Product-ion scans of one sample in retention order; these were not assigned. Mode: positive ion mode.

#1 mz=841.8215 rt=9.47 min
[
227.2508 <15>
228.2511 <8>
255.2891 <18>
256.2884 <8>
283.3241 <15>
284.3268 <7>
309.3445 <7>
311.3634 <11>
837.8710 <22>
838.8718 <10>
841.8214 <999>
]

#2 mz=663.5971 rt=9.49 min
[
147.1479 <39>
187.0508 <23>
251.1028 <175>
252.1006 <38>
307.1774 <27>
318.3404 <21>
327.1512 <389>
328.1530 <76>
363.2502 <25>
383.2235 <419>
384.2248 <50>
439.2982 <581>
440.3035 <132>
441.3075 <32>
494.4047 <23>
495.3718 <771>
496.3745 <183>
497.3981 <22>
551.4424 <235>
552.4525 <90>
607.5207 <999>
608.5272 <273>
609.5248 <59>
660.6191 <35>
663.5949 <787>
]

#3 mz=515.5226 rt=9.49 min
[
89.0240 <224>
111.1413 <20>
115.0465 <203>
138.1211 <24>
143.0467 <999>
145.0420 <24>
161.0641 <117>
329.2880 <136>
331.2759 <28>
400.4142 <35>
515.5196 <21>
]

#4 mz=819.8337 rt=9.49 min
[
81.0872 <20>
95.1041 <29>
163.1361 <25>
227.2496 <999>
228.2537 <125>
229.2604 <39>
255.2881 <996>
256.2885 <201>
283.3236 <963>
284.3313 <267>
311.1544 <23>
311.3612 <943>
312.3652 <155>
]

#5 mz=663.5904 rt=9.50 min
[
147.1461 <37>
233.0834 <20>
251.1014 <131>
252.1006 <21>
264.3299 <19>
307.1789 <60>
327.1472 <346>
328.1484 <64>
363.2549 <23>
383.2216 <296>
384.2249 <51>
439.2962 <681>
440.2989 <124>
441.3037 <18>
495.3691 <501>
496.3712 <209>
497.3913 <19>
551.4442 <362>
552.4504 <124>
607.5186 <860>
608.5222 <323>
609.5295 <67>
660.6140 <17>
663.5917 <999>
]

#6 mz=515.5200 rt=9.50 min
[
85.1175 <51>
86.1212 <69>
89.0224 <128>
91.0204 <33>
115.0464 <127>
133.1167 <28>
143.0151 <27>
143.0464 <999>
144.0469 <77>
145.0530 <32>
161.0630 <171>
165.1315 <46>
216.1829 <38>
329.2855 <132>
330.2816 <76>
331.2514 <21>
331.2910 <40>
335.3205 <32>
512.5997 <66>
]

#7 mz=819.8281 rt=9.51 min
[
227.2484 <939>
228.2505 <77>
229.2571 <37>
230.2619 <20>
253.2654 <24>
255.2874 <589>
256.2953 <132>
283.3231 <643>
284.3269 <54>
311.3613 <999>
312.3630 <139>
313.3673 <34>
629.5457 <22>
]

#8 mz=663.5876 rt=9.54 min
[
147.1451 <84>
228.1392 <22>
233.0886 <28>
251.0986 <197>
307.1714 <86>
327.1449 <366>
328.1471 <80>
363.2465 <64>
383.2195 <360>
384.2203 <75>
439.2298 <30>
439.2920 <826>
440.2986 <248>
495.3641 <699>
496.3666 <203>
497.3720 <32>
551.4382 <187>
552.4338 <48>
607.5121 <875>
608.4408 <26>
608.5183 <263>
609.5180 <75>
628.7310 <24>
646.7664 <23>
660.5391 <23>
660.5808 <23>
660.6176 <25>
663.5866 <999>
]

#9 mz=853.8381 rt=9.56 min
[
283.3205 <14>
285.3245 <9>
311.3560 <11>
312.3549 <10>
569.5048 <5>
849.8806 <13>
850.8594 <6>
851.8388 <5>
851.9003 <6>
853.8348 <999>
]

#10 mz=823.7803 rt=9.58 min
[
200.1441 <10>
227.2445 <97>
228.2460 <59>
255.2803 <73>
272.1685 <13>
283.3162 <46>
284.3147 <9>
309.3295 <13>
310.3394 <10>
311.3536 <81>
312.3611 <19>
317.3631 <8>
324.1721 <10>
330.3674 <9>
541.4771 <11>
584.3902 <11>
668.7604 <9>
709.5081 <10>
810.5765 <7>
812.7051 <9>
819.8875 <9>
820.5737 <12>
820.7034 <12>
820.8395 <362>
821.8508 <152>
822.2145 <7>
823.7787 <999>
]

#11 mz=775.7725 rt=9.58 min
[
85.1188 <44>
87.0598 <36>
97.1174 <34>
117.1152 <36>
195.0423 <29>
225.2210 <27>
226.1412 <28>
227.1397 <68>
227.1814 <34>
227.2424 <742>
228.2389 <38>
229.1358 <30>
254.9460 <25>
255.2806 <940>
256.2859 <73>
258.2390 <23>
283.3204 <576>
284.3232 <245>
285.3176 <39>
287.2367 <28>
311.3524 <999>
312.3630 <164>
313.3661 <37>
387.3945 <41>
756.7991 <33>
]

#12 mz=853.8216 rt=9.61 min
[
283.3152 <15>
284.3168 <14>
311.3475 <20>
312.3559 <9>
569.5005 <6>
849.8597 <8>
850.7755 <5>
850.8781 <7>
851.8736 <5>
853.8207 <999>
]

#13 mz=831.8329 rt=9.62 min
[
283.3099 <856>
284.3150 <175>
285.3168 <25>
311.3474 <999>
312.3491 <167>
313.3561 <27>
]

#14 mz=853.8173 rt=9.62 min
[
283.3141 <16>
284.3150 <6>
285.3166 <6>
311.3486 <23>
312.3557 <8>
849.7823 <11>
849.8580 <10>
850.7780 <6>
850.8750 <9>
851.7203 <7>
853.8181 <999>
]

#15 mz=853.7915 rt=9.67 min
[
283.3050 <15>
307.3096 <6>
309.3246 <7>
310.3295 <9>
312.3414 <18>
544.4500 <6>
569.4854 <10>
598.5166 <11>
729.0901 <6>
849.7684 <7>
850.8140 <9>
851.6569 <10>
851.7933 <5>
853.7953 <999>
]

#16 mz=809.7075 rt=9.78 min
[
284.3008 <5>
311.3190 <32>
333.9164 <8>
525.4882 <5>
550.8171 <8>
553.4484 <12>
723.8143 <7>
799.9756 <8>
805.7074 <8>
805.7656 <6>
806.1223 <8>
807.7205 <11>
809.7057 <999>
]

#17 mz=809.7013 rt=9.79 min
[
131.0275 <9>
135.1268 <8>
284.2829 <18>
311.3230 <13>
312.3261 <10>
419.2603 <7>
480.8793 <8>
527.4135 <5>
806.6466 <6>
806.7336 <6>
807.5952 <13>
809.7044 <999>
]

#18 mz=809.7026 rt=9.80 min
[
200.1183 <7>
204.1326 <9>
275.9672 <9>
283.2823 <14>
311.3188 <18>
355.2286 <7>
414.1843 <5>
631.2967 <10>
806.6638 <5>
806.7178 <7>
807.6813 <8>
809.6987 <999>
]

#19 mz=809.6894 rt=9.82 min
[
81.9506 <8>
87.0457 <9>
102.0594 <9>
137.1388 <8>
246.0849 <9>
283.2735 <5>
284.2755 <5>
311.3204 <12>
312.3163 <9>
403.1996 <7>
512.8023 <6>
534.2888 <16>
535.3042 <9>
601.4699 <9>
645.4332 <6>
695.3070 <9>
695.9706 <7>
708.9389 <9>
735.7654 <6>
796.4233 <6>
800.7019 <6>
803.9836 <9>
805.5573 <8>
806.5452 <9>
806.7532 <5>
807.6926 <16>
808.0493 <9>
809.6888 <999>
]

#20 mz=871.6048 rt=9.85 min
[
372.1800 <31>
389.1859 <34>
430.1923 <49>
431.2004 <40>
432.2534 <32>
433.2499 <50>
434.2599 <39>
445.2248 <129>
446.2243 <74>
447.2330 <97>
448.2410 <35>
459.2341 <132>
460.2424 <182>
461.2485 <124>
462.2647 <49>
491.2636 <64>
492.2638 <36>
505.2422 <67>
506.2445 <50>
533.2756 <460>
534.2749 <191>
592.2963 <344>
593.2233 <45>
593.3007 <799>
594.2957 <265>
595.3039 <33>
867.7188 <41>
871.6049 <999>
]

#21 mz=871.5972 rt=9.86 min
[
354.1949 <33>
431.2046 <146>
433.2559 <66>
434.2538 <40>
444.1708 <33>
444.2195 <35>
445.2168 <59>
446.2149 <40>
447.2328 <84>
448.2258 <45>
459.2314 <252>
460.2397 <200>
461.2461 <139>
476.2330 <63>
477.2463 <52>
491.2630 <66>
492.2627 <34>
505.2523 <63>
506.2495 <34>
519.2510 <61>
533.2721 <499>
534.2789 <119>
549.2612 <44>
592.2872 <380>
593.2963 <749>
594.2939 <187>
595.3104 <76>
871.6016 <999>
]

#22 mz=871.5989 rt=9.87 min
[
420.2436 <31>
431.2029 <32>
433.2478 <62>
434.2670 <41>
445.2132 <59>
446.2141 <29>
447.2292 <111>
459.2378 <178>
460.2413 <211>
461.2468 <126>
462.2463 <64>
489.2122 <29>
492.2699 <28>
505.2376 <63>
506.2598 <32>
519.2476 <35>
520.2617 <45>
521.2542 <29>
533.2706 <521>
534.2673 <201>
535.2797 <40>
550.2731 <30>
577.2590 <55>
592.2886 <389>
593.2916 <999>
594.2965 <294>
595.2926 <76>
871.5978 <622>
]

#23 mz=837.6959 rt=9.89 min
[
133.0887 <8>
199.1391 <9>
233.1715 <9>
311.2907 <11>
312.3031 <18>
356.3330 <8>
489.2025 <7>
557.3339 <7>
626.4583 <6>
697.5103 <14>
715.4437 <10>
822.4771 <12>
826.2742 <8>
833.7173 <6>
833.7686 <7>
834.1415 <13>
834.5304 <13>
834.7631 <7>
835.4402 <6>
835.5885 <18>
835.6638 <23>
837.6935 <999>
]

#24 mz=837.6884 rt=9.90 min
[
87.0451 <7>
117.0938 <7>
126.0932 <5>
173.1387 <8>
200.1792 <8>
233.1789 <6>
235.0825 <7>
239.1616 <6>
245.1978 <6>
311.2975 <9>
431.1920 <7>
603.4368 <5>
698.8123 <6>
702.9844 <6>
716.0117 <8>
727.8246 <5>
828.3916 <6>
833.7523 <9>
835.5762 <15>
835.6559 <17>
837.6918 <999>
]

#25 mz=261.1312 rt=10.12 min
[
160.0879 <119>
162.0775 <127>
173.0813 <44>
227.9601 <95>
249.9114 <119>
261.1296 <999>
]

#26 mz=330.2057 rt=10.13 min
[
83.0606 <76>
84.0603 <59>
117.9618 <82>
124.0872 <579>
125.0918 <96>
133.0857 <49>
148.0911 <291>
149.0900 <49>
164.8683 <68>
165.1142 <316>
166.1174 <74>
174.1047 <53>
177.1131 <59>
187.9104 <57>
201.1373 <66>
207.1242 <999>
208.1279 <82>
214.8730 <53>
216.8710 <57>
231.1430 <53>
263.9106 <76>
272.1275 <76>
272.8808 <66>
273.8612 <53>
283.1339 <51>
306.1146 <45>
308.9044 <47>
326.9099 <51>
]

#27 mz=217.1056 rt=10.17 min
[
133.9655 <136>
153.9813 <119>
156.8891 <63>
181.9707 <147>
200.1213 <80>
201.1316 <133>
217.1062 <999>
]

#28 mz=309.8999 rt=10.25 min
[
84.9613 <171>
116.8786 <255>
127.9013 <142>
167.8896 <455>
169.8748 <139>
176.8817 <177>
192.9096 <249>
210.9215 <481>
224.8846 <263>
228.8805 <272>
230.8726 <235>
240.8724 <168>
242.9255 <191>
244.8862 <504>
247.9039 <182>
248.9014 <148>
258.8915 <156>
260.8876 <188>
262.8839 <999>
264.8788 <229>
265.9160 <255>
266.8697 <162>
266.9137 <185>
284.8839 <507>
284.9155 <408>
285.8788 <237>
286.8827 <869>
287.8865 <185>
]

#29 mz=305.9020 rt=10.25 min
[
84.9598 <91>
113.8692 <126>
114.8740 <162>
116.8771 <87>
167.8889 <85>
168.8936 <87>
180.8904 <92>
196.8824 <112>
206.9149 <84>
212.8875 <155>
214.8857 <103>
230.8778 <240>
240.8737 <101>
246.8843 <101>
250.9372 <194>
255.8835 <155>
257.8847 <146>
258.8896 <999>
260.8881 <236>
263.8755 <132>
264.8774 <139>
268.9188 <148>
270.9063 <96>
276.8940 <98>
281.8946 <114>
283.8790 <105>
288.8769 <94>
292.8758 <110>
]

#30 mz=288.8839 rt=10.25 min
[
81.0738 <152>
84.0806 <136>
84.9627 <257>
116.9705 <143>
148.0895 <244>
166.8913 <178>
176.8781 <200>
176.8996 <159>
184.1328 <143>
190.8708 <238>
198.8981 <444>
208.8818 <336>
216.8909 <133>
220.8844 <270>
222.8882 <266>
224.8961 <184>
225.8946 <209>
226.8948 <958>
228.9004 <133>
244.8882 <311>
254.8889 <295>
264.8716 <263>
266.8731 <260>
266.9166 <155>
278.8545 <171>
282.8840 <999>
283.8885 <254>
284.8849 <669>
]

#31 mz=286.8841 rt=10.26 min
[
116.9754 <312>
127.9425 <175>
132.9928 <185>
133.9762 <279>
134.9580 <170>
163.0308 <204>
176.9062 <213>
177.0151 <170>
190.8784 <336>
208.8811 <611>
214.8920 <227>
215.8746 <199>
220.8716 <175>
226.8940 <857>
233.9012 <246>
236.8875 <170>
243.8805 <189>
244.8942 <256>
250.9424 <464>
252.8944 <383>
254.8577 <223>
254.8881 <663>
257.8548 <180>
264.8712 <549>
280.8835 <327>
281.8951 <374>
282.8841 <999>
284.9079 <204>
]

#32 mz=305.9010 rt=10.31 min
[
84.9603 <588>
136.9280 <286>
158.9312 <277>
161.1331 <319>
162.1251 <277>
174.8721 <277>
179.8821 <487>
200.8744 <252>
208.8844 <336>
213.8826 <260>
224.8741 <344>
225.9141 <294>
226.8968 <252>
232.8534 <302>
234.1749 <327>
237.8897 <352>
239.8843 <604>
246.8628 <260>
246.8849 <260>
249.8878 <420>
253.8777 <999>
261.9188 <277>
262.9121 <268>
273.9012 <756>
276.8986 <520>
281.8796 <411>
282.8772 <504>
284.8932 <319>
]

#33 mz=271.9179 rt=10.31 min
[
84.9598 <701>
109.0999 <99>
128.9874 <136>
133.1132 <124>
145.9079 <115>
156.8916 <93>
162.9309 <109>
164.9153 <155>
174.9019 <853>
174.9672 <102>
176.9764 <115>
192.9112 <335>
208.9245 <90>
210.9232 <506>
220.9096 <254>
228.9276 <93>
229.9004 <124>
236.9144 <164>
238.9174 <388>
248.9026 <316>
254.1850 <96>
256.9258 <189>
265.0965 <149>
266.9113 <999>
267.9158 <112>
268.0794 <124>
268.1161 <99>
269.9413 <121>
]

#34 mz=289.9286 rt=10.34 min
[
84.9601 <235>
95.0889 <158>
118.9427 <179>
143.0819 <154>
156.8943 <149>
163.9135 <158>
177.0155 <154>
179.8731 <141>
185.8954 <171>
194.8898 <154>
197.8958 <218>
198.0316 <154>
208.8852 <316>
210.9207 <303>
217.9416 <192>
219.8787 <179>
224.9321 <137>
226.8940 <999>
231.1295 <149>
254.8836 <260>
255.9140 <171>
266.9106 <239>
282.8492 <154>
282.8857 <986>
283.8861 <337>
284.8825 <162>
284.9248 <452>
285.9518 <166>
]

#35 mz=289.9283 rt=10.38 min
[
84.9598 <224>
102.0907 <139>
112.9005 <109>
145.8960 <100>
157.8656 <100>
164.9168 <109>
165.0443 <103>
165.9678 <136>
174.9046 <159>
180.8866 <165>
192.9167 <203>
198.9000 <100>
201.8628 <103>
208.8834 <130>
216.9711 <127>
226.8921 <999>
227.2062 <259>
231.1249 <130>
237.9057 <139>
239.8898 <112>
254.8871 <183>
255.9212 <215>
256.0308 <118>
264.9974 <127>
265.9044 <239>
266.9145 <318>
282.8812 <312>
283.8973 <183>
]

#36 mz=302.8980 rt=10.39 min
[
97.1011 <96>
113.0593 <86>
119.0828 <86>
177.8644 <94>
181.8970 <98>
190.8697 <116>
195.8774 <261>
197.8945 <102>
198.9008 <141>
206.8929 <90>
208.8835 <86>
209.8950 <88>
213.8884 <355>
214.9008 <151>
215.9008 <180>
224.9054 <116>
226.8949 <633>
236.8739 <106>
253.8825 <999>
254.8910 <500>
255.9171 <116>
276.8980 <298>
277.9005 <123>
278.8737 <114>
280.8757 <253>
281.8762 <239>
282.8835 <133>
298.8747 <90>
]

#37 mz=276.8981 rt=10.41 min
[
90.9474 <213>
125.8717 <171>
141.9619 <254>
168.9257 <157>
169.9310 <287>
183.1799 <166>
183.9131 <157>
186.9353 <439>
195.8979 <171>
197.8962 <162>
204.9480 <319>
206.9597 <166>
211.9344 <162>
211.9877 <301>
213.8898 <180>
213.9194 <532>
226.8935 <287>
229.9337 <185>
229.9947 <278>
231.9385 <518>
233.9129 <166>
234.8840 <171>
249.9513 <162>
252.9576 <328>
253.8830 <999>
254.9501 <305>
261.7154 <194>
276.8987 <486>
]

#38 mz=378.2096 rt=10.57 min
[
109.1012 <80>
139.0338 <85>
159.9740 <108>
165.0332 <81>
165.9907 <76>
193.0545 <76>
197.1287 <106>
222.0153 <81>
226.8904 <120>
227.1979 <175>
242.0224 <81>
287.3398 <81>
289.8653 <88>
300.8763 <83>
325.8802 <87>
333.8607 <78>
334.1754 <103>
335.1646 <120>
336.8252 <205>
337.1880 <196>
344.3247 <90>
351.1844 <108>
353.1857 <134>
353.8300 <99>
354.1865 <83>
355.1945 <999>
356.1972 <313>
363.3012 <83>
]

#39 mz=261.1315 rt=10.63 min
[
106.0808 <75>
107.0876 <66>
111.8962 <57>
132.9611 <78>
149.1332 <48>
189.8884 <78>
196.9438 <109>
197.0096 <91>
204.9468 <100>
219.9416 <109>
221.8850 <75>
231.9159 <109>
232.8760 <85>
237.9464 <103>
238.8771 <115>
246.1295 <112>
249.9118 <57>
252.7969 <42>
255.9176 <103>
259.1168 <81>
261.1311 <999>
]

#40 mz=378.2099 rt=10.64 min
[
121.0998 <156>
141.0039 <160>
143.0882 <152>
147.9815 <152>
151.9798 <144>
163.0209 <248>
169.0296 <216>
183.9178 <144>
197.8963 <272>
215.0658 <160>
223.0461 <232>
255.0654 <276>
283.1060 <144>
284.8281 <192>
295.0942 <176>
306.8991 <200>
312.1319 <156>
330.8319 <144>
334.1612 <180>
335.1727 <376>
336.1675 <244>
344.8639 <188>
349.2115 <164>
351.1577 <196>
353.1802 <468>
354.2021 <208>
355.1949 <999>
356.1950 <420>
]

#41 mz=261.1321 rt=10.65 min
[
96.0426 <122>
113.9638 <100>
159.9758 <136>
162.8955 <175>
192.9658 <107>
198.8986 <75>
219.8938 <136>
223.8844 <64>
233.9003 <75>
244.2421 <165>
250.9083 <111>
251.8890 <122>
255.8891 <129>
259.1230 <107>
261.1335 <999>
]

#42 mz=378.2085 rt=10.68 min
[
81.0668 <135>
113.0605 <135>
134.9898 <135>
143.9889 <143>
172.9613 <154>
192.9841 <176>
227.8867 <158>
240.1682 <143>
241.8604 <139>
242.0762 <259>
275.0580 <135>
276.8986 <158>
313.2201 <131>
314.8592 <143>
317.0391 <150>
327.8292 <161>
331.1396 <131>
333.1786 <184>
334.1605 <146>
335.1713 <507>
338.1866 <124>
349.1342 <131>
351.1670 <128>
353.1916 <304>
354.1794 <207>
354.8333 <124>
355.2039 <999>
356.1968 <270>
]

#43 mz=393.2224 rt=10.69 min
[
91.0574 <107>
126.9953 <107>
138.9824 <197>
145.9878 <98>
149.0283 <304>
153.0010 <113>
173.9969 <131>
178.9723 <143>
193.0643 <101>
200.0131 <107>
286.8298 <122>
301.0594 <107>
313.1718 <125>
325.1483 <107>
327.1904 <203>
327.8318 <107>
328.1333 <125>
329.1802 <552>
343.8183 <98>
344.8137 <98>
347.1903 <999>
348.1851 <122>
352.8310 <110>
365.1972 <221>
365.8231 <98>
367.1882 <110>
368.0487 <140>
391.3290 <131>
]

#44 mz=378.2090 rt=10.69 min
[
164.9999 <233>
169.9280 <141>
188.0299 <134>
232.8452 <124>
273.8500 <183>
276.8722 <121>
285.8977 <124>
291.1072 <154>
294.8194 <144>
313.8321 <160>
314.3345 <121>
314.8650 <151>
320.8443 <144>
327.8250 <124>
330.0579 <124>
330.1568 <121>
331.8757 <167>
333.1496 <167>
334.8315 <138>
336.1741 <262>
337.1737 <128>
347.3138 <124>
349.3116 <121>
352.8040 <131>
353.1813 <439>
355.1935 <999>
356.1904 <279>
372.3581 <160>
]

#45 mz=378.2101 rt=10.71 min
[
108.9583 <157>
138.9841 <231>
166.9773 <297>
169.0374 <223>
171.0430 <153>
178.9211 <173>
186.0166 <178>
203.0500 <252>
211.0420 <149>
215.0312 <153>
219.8744 <264>
224.0634 <153>
275.0946 <186>
282.8500 <194>
302.8512 <235>
312.8534 <186>
329.8519 <198>
330.8270 <198>
331.1454 <202>
332.7606 <210>
335.1663 <297>
336.1720 <206>
337.1879 <446>
348.3466 <153>
353.1804 <314>
355.1943 <999>
356.1982 <640>
356.2352 <231>
]

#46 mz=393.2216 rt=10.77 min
[
113.1315 <109>
149.0227 <221>
151.9933 <139>
153.0006 <166>
165.0179 <112>
201.0222 <118>
212.0520 <121>
238.9582 <127>
239.0819 <121>
248.0880 <127>
295.0261 <145>
297.1237 <124>
308.1531 <164>
310.0366 <112>
323.1522 <170>
325.1461 <206>
327.1789 <139>
329.1811 <312>
343.8119 <118>
346.2027 <154>
347.1234 <115>
347.1899 <999>
348.1875 <266>
351.7786 <115>
353.8621 <115>
365.2032 <227>
366.2088 <121>
391.2543 <154>
]

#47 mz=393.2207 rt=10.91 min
[
84.9579 <120>
149.0221 <228>
150.0297 <113>
186.0092 <70>
205.8288 <68>
225.0552 <113>
251.0634 <99>
255.0677 <66>
272.1043 <86>
281.1794 <66>
295.1124 <140>
327.1777 <70>
328.1825 <65>
329.1772 <318>
330.1876 <66>
332.3378 <92>
336.1780 <92>
336.8058 <70>
340.3595 <68>
345.1877 <128>
347.1927 <999>
348.1943 <196>
348.8254 <68>
350.3169 <79>
354.1846 <108>
365.2017 <406>
366.1997 <79>
393.2196 <106>
]

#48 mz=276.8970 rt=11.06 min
[
99.9868 <139>
133.9088 <169>
153.9170 <191>
161.9180 <200>
166.9265 <143>
168.9202 <274>
169.9285 <391>
170.9326 <152>
178.9233 <417>
183.9140 <256>
185.9433 <243>
186.9379 <217>
203.9398 <500>
204.0108 <148>
205.9720 <174>
211.9254 <248>
213.9238 <999>
215.9044 <291>
216.9059 <148>
226.8970 <152>
231.0268 <148>
231.9354 <621>
234.0182 <148>
234.9590 <182>
235.1432 <152>
236.9515 <200>
253.8798 <387>
275.1426 <426>
]

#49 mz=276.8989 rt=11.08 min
[
150.9145 <137>
159.8556 <158>
165.9221 <145>
168.9261 <316>
169.9328 <222>
169.9762 <141>
174.9824 <149>
183.9094 <337>
183.9336 <137>
185.9312 <218>
195.8782 <141>
201.9196 <188>
204.9064 <154>
208.8849 <115>
210.9259 <154>
213.9220 <978>
220.0664 <124>
229.9408 <162>
229.9958 <431>
231.9340 <999>
234.9464 <141>
235.9420 <141>
236.9434 <341>
242.8676 <175>
253.8818 <171>
254.8480 <158>
254.9446 <213>
272.9223 <128>
]

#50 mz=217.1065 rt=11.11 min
[
90.9445 <85>
114.9486 <133>
117.9714 <165>
128.9503 <101>
142.9661 <117>
151.9376 <173>
166.9733 <105>
168.0823 <64>
169.9484 <137>
175.9812 <274>
176.9096 <77>
193.9762 <117>
194.9336 <52>
217.1035 <999>
]

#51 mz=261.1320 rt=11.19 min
[
86.0567 <71>
101.0634 <49>
124.0864 <90>
189.1296 <71>
196.9287 <95>
214.9335 <73>
216.1064 <114>
225.2807 <33>
261.1321 <999>
]

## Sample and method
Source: Homo sapiens
Instrument: maXis
Extract: 90% ethanol
Material: feces (swab extract)
Method: RP C18 LC-MS/MS positive, maXis qTOF
Title: AMG 500 antibiotics 09222016
Repository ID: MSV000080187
